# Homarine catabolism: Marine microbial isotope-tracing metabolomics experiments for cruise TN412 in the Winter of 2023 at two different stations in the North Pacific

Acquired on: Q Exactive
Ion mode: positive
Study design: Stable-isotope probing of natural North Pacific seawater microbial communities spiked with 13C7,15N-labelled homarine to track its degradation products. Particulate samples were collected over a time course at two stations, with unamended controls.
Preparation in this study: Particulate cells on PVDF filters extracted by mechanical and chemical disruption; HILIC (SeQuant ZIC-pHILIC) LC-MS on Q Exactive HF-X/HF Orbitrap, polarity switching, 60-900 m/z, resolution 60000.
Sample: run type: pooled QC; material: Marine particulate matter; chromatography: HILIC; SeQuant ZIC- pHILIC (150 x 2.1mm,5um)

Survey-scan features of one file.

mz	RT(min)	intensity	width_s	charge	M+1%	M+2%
112.421	4.91	5.0e4	14	-	-	-
165.114	4.92	3.2e5	4	-	-	-
152.082	4.92	3.1e5	6	-	-	-
128.082	4.92	2.9e5	6	-	-	-
127.087	4.92	2.9e5	4	-	-	-
166.098	4.92	2.9e5	4	-	-	-
108.056	4.92	2.8e5	5	-	-	-
129.102	4.92	2.6e5	6	-	-	-
114.066	4.92	2.4e5	5	-	-	-
138.066	4.92	2.4e5	4	-	-	-
207.124	4.92	2.4e5	156	-	-	-
89.072	4.92	2.4e5	4	-	-	-
87.056	4.92	2.1e5	4	-	-	-
103.087	4.92	2.0e5	4	-	-	-
111.056	4.92	1.8e5	6	-	-	-
100.051	4.92	1.6e5	6	-	-	-
153.077	4.92	1.6e5	7	-	-	-
148.087	4.92	1.6e5	6	-	-	-
232.120	4.92	1.6e5	4	-	-	-
100.040	4.92	1.5e5	5	-	-	-
139.087	4.92	1.3e5	6	-	-	-
195.088	4.92	1.2e5	9	-	-	-
236.114	4.92	1.2e5	4	-	-	-
233.114	4.92	1.1e5	5	-	-	-
69.045	4.92	1.1e5	6	-	-	-
96.056	4.92	8.3e4	8	-	-	-
262.143	4.92	5.6e4	11	-	-	-
226.129	4.92	5.5e4	26	-	-	-
72.045	4.92	5.4e4	9	-	-	-
186.124	4.92	5.1e4	7	-	-	-
228.123	4.92	3.7e4	12	-	-	-
127.033	4.95	9.2e4	28	-	-	-
89.060	4.95	4.2e4	48	-	-	-
112.051	4.95	3.6e4	5	-	-	-
95.019	4.95	3.2e4	23	-	-	-
353.936	4.97	9.1e4	84	-	-	-
154.053	4.97	7.2e4	18	-	-	-
654.829	4.97	4.3e4	27	-	-	-
102.128	4.97	3.2e4	22	-	-	-
112.062	5.00	3.5e4	51	-	-	-
292.014	5.01	1.2e5	264	-	-	-
95.050	5.03	6.8e4	33	-	-	-
177.033	5.03	5.6e4	14	-	-	-
290.086	5.03	4.4e4	27	-	-	-
315.301	5.03	3.6e4	49	-	-	-
329.280	5.03	3.5e4	73	-	-	-
339.345	5.05	2.7e5	316	-	-	-
258.170	5.05	9.9e4	18	-	-	-
104.107	5.05	4.6e4	20	-	-	-
217.089	5.05	4.1e4	16	-	-	-
219.134	5.05	4.0e4	12	-	-	-
114.119	5.06	1.6e5	321	-	-	-
384.359	5.06	4.1e4	25	-	-	-
215.077	5.06	3.2e4	35	-	-	-
82.538	5.08	4.2e4	54	-	-	-
112.200	5.08	3.3e4	68	-	-	-
400.916	5.08	3.2e4	10	-	-	-
115.076	5.08	3.2e4	7	-	-	-
115.123	5.08	3.1e4	5	-	-	-
85.051	5.11	1.4e5	12	-	-	-
270.111	5.11	6.4e4	23	-	-	-
260.161	5.11	3.3e4	29	-	-	-
269.101	5.12	3.0e5	24	-	-	-
209.102	5.12	1.3e5	24	-	-	-
112.421	5.12	4.8e4	7	-	-	-
87.056	5.14	2.9e5	4	-	-	-
85.077	5.14	2.7e5	4	-	-	-
137.082	5.14	2.2e5	5	-	-	-
113.071	5.14	2.1e5	4	-	-	-
102.067	5.14	2.1e5	5	-	-	-
128.082	5.14	2.1e5	7	-	-	-
103.087	5.14	1.9e5	4	-	-	-
151.098	5.14	1.7e5	4	-	-	-
89.071	5.14	1.7e5	4	-	-	-
115.087	5.14	1.6e5	4	-	-	-
117.066	5.14	1.4e5	4	-	-	-
127.087	5.14	1.3e5	4	-	-	-
114.067	5.14	1.3e5	5	-	-	-
136.087	5.14	1.2e5	5	-	-	-
126.066	5.14	1.1e5	5	-	-	-
138.066	5.14	1.0e5	6	-	-	-
152.082	5.14	9.6e4	6	-	-	-
100.051	5.14	9.6e4	4	-	-	-
163.098	5.14	9.2e4	8	-	-	-
138.103	5.14	8.2e4	7	-	-	-
164.093	5.14	7.8e4	6	-	-	-
153.077	5.14	6.7e4	7	-	-	-
129.066	5.14	4.4e4	7	-	-	-
157.097	5.14	4.4e4	13	-	-	-
195.088	5.14	4.3e4	4	-	-	-
141.113	5.14	4.2e4	42	-	-	-
276.108	5.14	3.9e4	18	-	-	-
96.056	5.14	3.8e4	6	-	-	-
283.123	5.15	3.1e4	17	-	-	-
115.095	5.17	3.6e4	49	-	-	-
171.138	5.17	3.3e4	36	-	-	-
152.047	5.17	3.2e4	61	-	-	-
257.267	5.18	5.0e4	33	-	-	-
420.146	5.18	3.3e4	64	-	-	-
160.097	5.18	3.1e4	14	-	-	-
112.175	5.20	5.5e4	9	-	-	-
105.045	5.20	5.4e4	7	-	-	-
362.093	5.20	3.9e4	46	-	-	-
122.097	5.20	3.5e4	58	-	-	-
313.996	5.22	8.8e4	125	-	-	-
112.051	5.22	5.7e4	13	-	-	-
96.045	5.25	8.0e4	18	-	-	-
474.201	5.25	3.7e4	40	-	-	-
112.421	5.26	4.3e4	19	-	-	-
800.812	5.26	3.4e4	13	-	-	-
284.295	5.28	1.0e5	98	-	-	-
147.113	5.28	9.2e4	18	-	-	-
226.180	5.28	4.4e4	60	-	-	-
119.036	5.31	5.4e4	25	-	-	-
552.811	5.31	3.5e4	26	-	-	-
139.123	5.32	3.6e4	66	-	-	-
146.064	5.34	5.3e4	21	-	-	-
242.223	5.34	4.0e4	31	-	-	-
112.025	5.34	3.2e4	68	-	-	-
386.042	5.35	1.1e5	18	-	-	-
251.160	5.35	4.7e4	37	-	-	-
199.181	5.35	3.2e4	46	-	-	-
234.185	5.37	5.8e4	9	-	-	-
115.087	5.38	4.7e4	11	-	-	-
80.948	5.38	3.4e4	57	-	-	-
72.045	5.38	3.1e4	22	-	-	-
95.025	5.40	1.0e5	55	-	-	-
138.062	5.42	5.3e4	22	-	-	-
170.081	5.42	3.8e4	19	-	-	-
392.288	5.43	5.2e4	50	-	-	-
365.207	5.43	4.2e4	44	-	-	-
141.102	5.43	3.2e4	24	-	-	-
508.847	5.45	3.3e4	6	-	-	-
216.096	5.46	4.1e4	79	-	-	-
198.080	5.48	1.0e5	17	-	-	-
112.051	5.48	6.6e4	7	-	-	-
62.061	5.49	2.6e5	68	-	-	-
112.421	5.51	5.5e4	4	-	-	-
400.916	5.51	3.2e4	29	-	-	-
96.081	5.52	9.4e4	83	-	-	-
112.051	5.54	5.2e4	6	-	-	-
98.985	5.57	4.1e4	122	-	-	-
191.070	5.57	3.9e4	24	-	-	-
69.045	5.57	3.3e4	31	-	-	-
89.072	5.58	2.9e5	4	-	-	-
102.067	5.58	2.8e5	4	-	-	-
140.082	5.58	2.7e5	4	-	-	-
164.067	5.58	2.5e5	4	-	-	-
117.066	5.58	2.5e5	4	-	-	-
226.937	5.58	2.4e5	5	-	-	-
212.936	5.58	2.4e5	4	-	-	-
402.883	5.58	2.4e5	4	-	-	-
380.901	5.58	2.2e5	4	-	-	-
526.884	5.58	1.9e5	4	-	-	-
122.007	5.58	1.9e5	4	-	-	-
137.082	5.58	1.8e5	5	-	-	-
120.972	5.58	1.8e5	5	-	-	-
464.883	5.58	1.8e5	4	-	-	-
424.865	5.58	1.7e5	5	-	-	-
208.939	5.58	1.7e5	5	-	-	-
114.067	5.58	1.6e5	20	-	-	-
446.847	5.58	1.6e5	5	-	-	-
548.866	5.58	1.6e5	4	-	-	-
128.082	5.58	1.5e5	5	-	-	-
130.958	5.58	1.5e5	4	-	-	-
252.928	5.58	1.5e5	5	-	-	-
136.087	5.58	1.4e5	4	-	-	-
274.937	5.58	1.4e5	4	-	-	-
115.087	5.58	1.4e5	5	-	-	-
151.098	5.58	1.3e5	4	-	-	-
486.840	5.58	1.3e5	3	-	-	-
82.538	5.58	1.2e5	5	-	-	-
570.848	5.58	1.2e5	3	-	-	-
125.038	5.58	1.1e5	4	-	-	-
139.098	5.58	1.1e5	5	-	-	-
100.051	5.58	1.1e5	6	-	-	-
716.831	5.58	1.1e5	5	-	-	-
149.082	5.58	1.0e5	5	-	-	-
144.077	5.58	9.8e4	5	-	-	-
164.093	5.58	9.7e4	7	-	-	-
141.051	5.58	8.8e4	5	-	-	-
102.034	5.58	8.8e4	5	-	-	-
152.082	5.58	8.6e4	5	-	-	-
95.044	5.58	8.3e4	7	-	-	-
235.921	5.58	7.8e4	4	-	-	-
163.098	5.58	7.3e4	5	-	-	-
610.865	5.58	6.6e4	5	-	-	-
143.082	5.58	6.5e4	6	-	-	-
100.040	5.58	6.3e4	27	-	-	-
139.018	5.58	6.1e4	50	-	-	-
129.066	5.58	6.0e4	10	-	-	-
82.014	5.58	4.9e4	7	-	-	-
96.056	5.58	3.8e4	16	-	-	-
233.112	5.58	3.1e4	10	-	-	-
125.090	5.61	3.2e4	15	-	-	-
384.358	5.61	3.1e4	11	-	-	-
112.051	5.63	6.1e4	11	-	-	-
164.136	5.63	3.2e4	57	-	-	-
65.027	5.64	3.2e4	36	-	-	-
279.159	5.67	5.1e4	37	-	-	-
105.045	5.71	4.6e4	52	-	-	-
341.037	5.71	3.3e4	15	-	-	-
212.074	5.72	5.9e4	10	-	-	-
123.056	5.72	3.5e4	31	-	-	-
298.909	5.74	1.3e5	16	-	-	-
148.994	5.74	5.1e4	16	-	-	-
213.931	5.75	1.1e5	19	-	-	-
423.879	5.75	3.5e4	11	-	-	-
163.076	5.75	3.5e4	56	-	-	-
277.922	5.77	1.2e5	9	-	-	-
383.887	5.77	8.9e4	12	-	-	-
402.892	5.77	4.8e4	6	-	-	-
232.937	5.78	1.8e5	13	-	-	-
192.945	5.78	1.6e5	11	-	-	-
317.915	5.78	1.1e5	10	-	-	-
362.900	5.78	7.1e4	7	-	-	-
147.959	5.80	2.1e5	17	-	-	-
338.901	5.80	1.1e5	15	-	-	-
110.061	5.80	6.1e4	27	-	-	-
382.891	5.80	3.4e4	16	-	-	-
319.055	5.81	6.8e4	14	-	-	-
404.873	5.81	6.4e4	16	-	-	-
360.324	5.81	5.5e4	91	-	-	-
95.050	5.81	4.7e4	48	-	-	-
297.914	5.83	6.5e4	27	-	-	-
343.296	5.83	4.7e4	38	-	-	-
112.200	5.84	3.4e4	44	-	-	-
159.030	5.86	3.1e4	18	-	-	-
253.924	5.87	1.8e5	22	-	-	-
359.888	5.87	7.3e4	11	-	-	-
474.201	5.87	4.2e4	24	-	-	-
332.186	5.87	3.7e4	12	-	-	-
319.896	5.89	1.9e5	25	-	-	-
112.421	5.89	5.9e4	33	-	-	-
425.860	5.89	4.9e4	12	-	-	-
381.896	5.89	3.8e4	8	-	-	-
424.264	5.90	3.2e4	15	-	-	-
241.004	5.93	4.5e4	40	-	-	-
358.919	5.93	3.3e4	10	-	-	-
329.280	5.95	4.4e4	17	-	-	-
113.110	5.97	2.3e5	64	-	-	-
336.326	5.97	6.9e4	114	-	-	-
257.150	5.97	3.6e4	34	-	-	-
112.024	5.97	3.4e4	21	-	-	-
93.045	5.97	3.2e4	23	-	-	-
252.929	5.98	4.4e4	23	-	-	-
87.056	6.00	3.1e5	4	-	-	-
102.067	6.00	3.1e5	5	-	-	-
84.056	6.00	3.1e5	4	-	-	-
122.072	6.00	2.9e5	6	-	-	-
85.077	6.00	2.9e5	4	-	-	-
113.071	6.00	2.7e5	4	-	-	-
103.087	6.00	2.5e5	4	-	-	-
128.082	6.00	2.5e5	5	-	-	-
151.098	6.00	2.4e5	5	-	-	-
89.072	6.00	2.4e5	4	-	-	-
154.098	6.00	2.3e5	5	-	-	-
117.066	6.00	2.3e5	4	-	-	-
75.056	6.00	2.3e5	17	-	-	-
126.066	6.00	2.2e5	4	-	-	-
139.098	6.00	2.2e5	6	-	-	-
136.087	6.00	2.0e5	5	-	-	-
81.045	6.00	1.5e5	227	-	-	-
152.082	6.00	1.5e5	5	-	-	-
127.087	6.00	1.5e5	4	-	-	-
163.098	6.00	1.4e5	6	-	-	-
149.082	6.00	1.4e5	6	-	-	-
138.103	6.00	1.4e5	5	-	-	-
165.114	6.00	1.3e5	6	-	-	-
99.092	6.00	1.1e5	6	-	-	-
111.067	6.00	8.8e4	5	-	-	-
109.076	6.00	8.7e4	6	-	-	-
91.051	6.00	7.9e4	4	-	-	-
108.056	6.00	7.5e4	6	-	-	-
148.087	6.00	6.7e4	7	-	-	-
195.088	6.00	6.5e4	4	-	-	-
96.056	6.00	6.3e4	5	-	-	-
85.040	6.00	6.3e4	5	-	-	-
129.066	6.00	5.7e4	6	-	-	-
88.051	6.00	5.4e4	21	-	-	-
143.082	6.00	5.0e4	8	-	-	-
141.102	6.00	4.8e4	16	-	-	-
105.066	6.00	4.7e4	7	-	-	-
233.113	6.00	3.7e4	20	-	-	-
72.045	6.00	3.2e4	23	-	-	-
141.114	6.00	3.2e4	13	-	-	-
223.097	6.01	5.4e4	34	-	-	-
135.121	6.01	3.9e4	29	-	-	-
464.883	6.01	3.6e4	15	-	-	-
109.102	6.01	3.6e4	50	-	-	-
123.056	6.01	3.3e4	5	-	-	-
196.083	6.03	1.9e5	21	-	-	-
223.977	6.03	1.8e5	421	-	-	-
277.199	6.03	1.8e5	314	-	-	-
116.107	6.03	1.1e5	45	-	-	-
129.957	6.03	9.7e4	62	-	-	-
156.049	6.03	4.6e4	11	-	-	-
139.988	6.03	3.1e4	19	-	-	-
113.110	6.04	2.4e5	54	-	-	-
95.019	6.04	3.4e4	7	-	-	-
310.311	6.06	3.6e4	13	-	-	-
176.035	6.07	8.5e4	16	-	-	-
135.102	6.07	3.7e4	72	-	-	-
177.055	6.09	6.5e4	32	-	-	-
362.024	6.10	4.1e4	12	-	-	-
315.301	6.10	3.4e4	20	-	-	-
220.133	6.12	7.7e4	139	-	-	-
383.218	6.12	6.4e4	220	-	-	-
199.169	6.12	5.9e4	6	-	-	-
112.175	6.12	4.1e4	11	-	-	-
89.060	6.12	3.8e4	16	-	-	-
199.111	6.12	3.7e4	10	-	-	-
90.092	6.13	2.5e5	20	-	-	-
402.883	6.13	7.5e4	96	-	-	-
112.200	6.15	3.2e4	5	-	-	-
224.095	6.16	7.9e4	30	-	-	-
548.866	6.16	5.4e4	31	-	-	-
126.092	6.16	5.2e4	16	-	-	-
424.864	6.16	5.1e4	16	-	-	-
158.154	6.16	4.9e4	16	-	-	-
215.088	6.16	4.2e4	9	-	-	-
216.096	6.16	3.1e4	5	-	-	-
241.155	6.18	1.4e5	271	-	-	-
256.059	6.18	8.0e4	60	-	-	-
405.200	6.18	6.8e4	87	-	-	-
153.139	6.18	4.0e4	50	-	-	-
89.072	6.19	5.7e4	13	-	-	-
486.865	6.19	4.3e4	19	-	-	-
137.082	6.21	6.2e4	5	-	-	-
296.918	6.22	1.4e5	62	-	-	-
67.055	6.22	7.4e4	258	-	-	-
193.134	6.22	7.1e4	124	-	-	-
102.059	6.22	4.1e4	9	-	-	-
89.108	6.22	4.1e4	37	-	-	-
400.244	6.24	9.0e4	120	-	-	-
526.884	6.24	4.8e4	26	-	-	-
632.848	6.24	3.9e4	20	-	-	-
251.985	6.25	6.7e4	130	-	-	-
261.121	6.27	1.4e5	107	-	-	-
112.051	6.27	7.3e4	12	-	-	-
140.055	6.27	6.9e4	21	-	-	-
100.086	6.27	5.1e4	17	-	-	-
252.025	6.27	4.8e4	15	-	-	-
340.882	6.28	2.0e5	136	-	-	-
318.900	6.28	1.4e5	86	-	-	-
380.901	6.28	9.7e4	15	-	-	-
146.169	6.28	9.4e4	8	-	-	-
91.030	6.28	8.6e4	22	-	-	-
112.175	6.28	7.7e4	7	-	-	-
145.618	6.28	6.2e4	15	-	-	-
142.069	6.28	6.0e4	14	-	-	-
145.982	6.28	5.9e4	5	-	-	-
146.535	6.28	5.8e4	15	-	-	-
112.421	6.28	5.6e4	32	-	-	-
137.635	6.28	5.4e4	11	-	-	-
138.477	6.28	5.3e4	17	-	-	-
112.049	6.28	5.1e4	6	-	-	-
141.059	6.30	1.2e5	23	-	-	-
161.096	6.30	8.1e4	195	-	-	-
93.058	6.30	7.4e4	15	-	-	-
138.141	6.30	6.8e4	6	-	-	-
464.883	6.30	6.6e4	17	-	-	-
143.072	6.33	3.0e5	19	-	-	-
140.059	6.33	2.1e5	16	-	-	-
212.936	6.33	7.4e4	53	-	-	-
125.074	6.33	7.2e4	15	-	-	-
167.054	6.33	6.2e4	16	-	-	-
215.088	6.33	5.6e4	12	-	-	-
106.065	6.33	3.6e4	7	-	-	-
100.076	6.34	1.2e5	4	-	-	-
147.076	6.34	7.6e4	22	-	-	-
149.023	6.36	3.2e5	502	-	-	-
174.022	6.36	1.9e5	15	-	-	-
203.125	6.36	1.5e5	18	-	-	-
78.035	6.36	4.0e4	13	-	-	-
380.875	6.37	1.0e5	95	-	-	-
160.037	6.37	1.0e5	15	-	-	-
178.123	6.37	7.9e4	47	-	-	-
329.280	6.37	5.8e4	22	-	-	-
195.123	6.37	5.4e4	20	-	-	-
424.864	6.37	5.0e4	9	-	-	-
142.068	6.39	7.4e4	5	-	-	-
166.975	6.39	6.9e4	94	-	-	-
102.059	6.39	6.6e4	11	-	-	-
100.076	6.40	1.2e5	5	-	-	-
84.048	6.40	9.4e4	18	-	-	-
256.166	6.40	6.9e4	40	-	-	-
319.895	6.40	4.9e4	24	-	-	-
253.924	6.40	4.6e4	16	-	-	-
91.042	6.40	4.2e4	20	-	-	-
168.057	6.42	1.6e5	17	-	-	-
100.079	6.42	1.4e5	18	-	-	-
252.929	6.42	5.9e4	13	-	-	-
127.073	6.43	8.3e4	139	-	-	-
96.045	6.43	6.5e4	23	-	-	-
112.175	6.43	6.0e4	6	-	-	-
227.145	6.45	4.1e4	7	-	-	-
123.943	6.45	3.8e4	5	-	-	-
216.096	6.47	7.0e4	15	-	-	-
189.073	6.47	6.4e4	22	-	-	-
